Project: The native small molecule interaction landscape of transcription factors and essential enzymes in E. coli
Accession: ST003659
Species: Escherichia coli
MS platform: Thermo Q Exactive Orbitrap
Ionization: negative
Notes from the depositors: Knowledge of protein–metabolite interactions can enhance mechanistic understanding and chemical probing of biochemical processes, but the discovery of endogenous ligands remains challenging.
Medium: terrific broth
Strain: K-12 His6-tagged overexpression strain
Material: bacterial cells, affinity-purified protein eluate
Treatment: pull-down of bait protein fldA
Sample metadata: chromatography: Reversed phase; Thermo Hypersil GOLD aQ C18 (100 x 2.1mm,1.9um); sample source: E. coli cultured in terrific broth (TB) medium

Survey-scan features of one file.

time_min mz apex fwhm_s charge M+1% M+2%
7.29 212.074 3.9e5 447 - - -
7.31 165.073 2.4e5 28 - - -
7.31 178.843 2.3e5 61 - - -
7.33 265.108 1.3e6 5 1 13 -
7.33 321.174 1.1e6 5 - - -
7.33 194.905 1.1e6 19 - - -
7.33 145.049 4.2e5 7 - - -
7.33 385.165 4.1e5 5 1 25 -
7.33 272.883 3.4e5 12 - - -
7.33 431.170 2.7e5 5 - - -
7.33 180.841 2.2e5 66 - - -
7.33 119.049 1.8e5 5 - - -
7.33 585.016 1.4e5 5 - - -
7.33 294.830 1.4e5 19 - - -
7.33 397.332 1.3e5 7 - - -
7.37 271.228 2.0e5 6 - - -
7.37 279.232 1.5e5 8 - - -
7.37 450.262 1.5e5 5 - - -
7.39 311.168 5.5e6 7 1 20 5
7.39 267.232 2.8e5 7 - - -
7.41 309.174 5.7e5 5 - - -
7.41 279.163 2.3e5 6 - - -
7.41 381.337 2.1e5 6 - - -
7.41 195.905 1.8e5 19 - - -
7.45 255.232 8.1e7 5 1 17 1
7.45 345.210 4.1e5 5 - - -
7.45 105.000 2.2e5 5 - - -
7.47 221.103 2.9e5 7 - - -
7.47 165.018 1.1e5 358 - - -
7.49 299.026 1.6e5 16 - - -
7.51 374.244 5.3e5 6 - - -
7.51 353.200 3.0e5 5 - - -
7.53 281.248 4.6e6 6 1 19 -
7.53 196.983 1.2e6 7 1 5 -
7.53 218.985 3.9e5 7 - - -
7.53 156.012 2.5e5 6 - - -
7.53 356.000 1.9e5 6 - - -
7.55 325.184 3.0e7 6 1 19 4
7.55 293.179 3.0e6 5 1 15 -
7.55 134.893 2.1e6 105 - - -
7.55 136.890 6.6e5 104 - - -
7.55 425.109 4.0e5 6 1 28 -
7.55 123.901 3.9e5 94 - - -
7.55 385.177 3.6e5 5 - - -
7.55 135.893 2.4e5 36 - - -
7.55 183.010 2.3e5 7 - - -
7.55 397.225 2.1e5 5 - - -
7.55 464.277 2.0e5 5 - - -
7.55 768.491 1.8e5 6 - - -
7.55 125.899 1.6e5 26 - - -
7.55 731.477 1.5e5 6 1 60 -
7.57 269.248 2.4e6 8 1 18 -
7.57 788.975 4.4e5 4 - - -
7.57 299.259 2.6e5 6 - - -
7.59 279.124 1.5e5 6 - - -
7.61 163.060 5.8e5 20 - - -
7.61 485.278 4.3e5 6 - - -
7.61 193.071 2.2e5 6 - - -
7.63 529.304 5.1e5 5 - - -
7.63 452.278 1.8e5 6 - - -
7.65 573.331 4.1e5 5 1 33 -
7.65 359.262 1.4e5 20 - - -
7.65 125.899 1.3e5 19 - - -
7.67 339.199 7.3e6 7 1 20 5
7.67 135.044 2.1e6 6 1 9 -
7.67 389.254 5.8e5 36 1 24 -
7.67 439.379 1.4e5 6 - - -
7.67 160.060 1.4e5 329 - - -
7.69 347.244 8.7e5 6 1 18 -
7.71 307.195 1.8e5 6 - - -
7.73 337.205 3.3e6 5 1 17 -
7.73 295.264 3.8e5 6 - - -
7.75 413.196 3.9e5 7 1 24 -
7.77 267.091 3.0e6 6 - - -
7.77 251.059 8.4e5 6 - - -
7.77 268.090 3.5e5 6 - - -
7.77 269.087 3.2e5 6 - - -
7.79 423.384 2.7e5 7 1 28 -
7.81 283.264 6.8e7 5 1 20 2
7.81 473.282 4.3e5 5 - - -
7.83 381.231 2.5e6 5 1 20 -
7.83 148.076 1.7e5 460 - - -
7.83 417.249 1.6e5 29 1 30 -
7.87 165.040 9.6e5 11 - - -
7.87 425.257 9.0e5 6 1 23 -
7.87 321.210 7.1e5 5 - - -
7.89 313.078 1.1e6 5 - - -
7.89 314.077 2.1e5 5 - - -
7.89 297.047 1.7e5 6 - - -
7.89 315.075 1.5e5 5 - - -
7.91 469.283 6.2e5 6 - - -
7.93 513.309 2.9e5 4 - - -
7.95 163.112 1.8e5 5 - - -
8.01 297.279 1.6e5 6 - - -
8.11 409.262 2.8e5 5 - - -
8.17 235.170 1.2e5 16 - - -
8.21 311.295 1.2e6 5 1 21 -
8.21 295.122 4.7e5 5 - - -
8.23 375.275 4.1e5 6 - - -
8.23 465.430 2.7e5 7 1 35 -
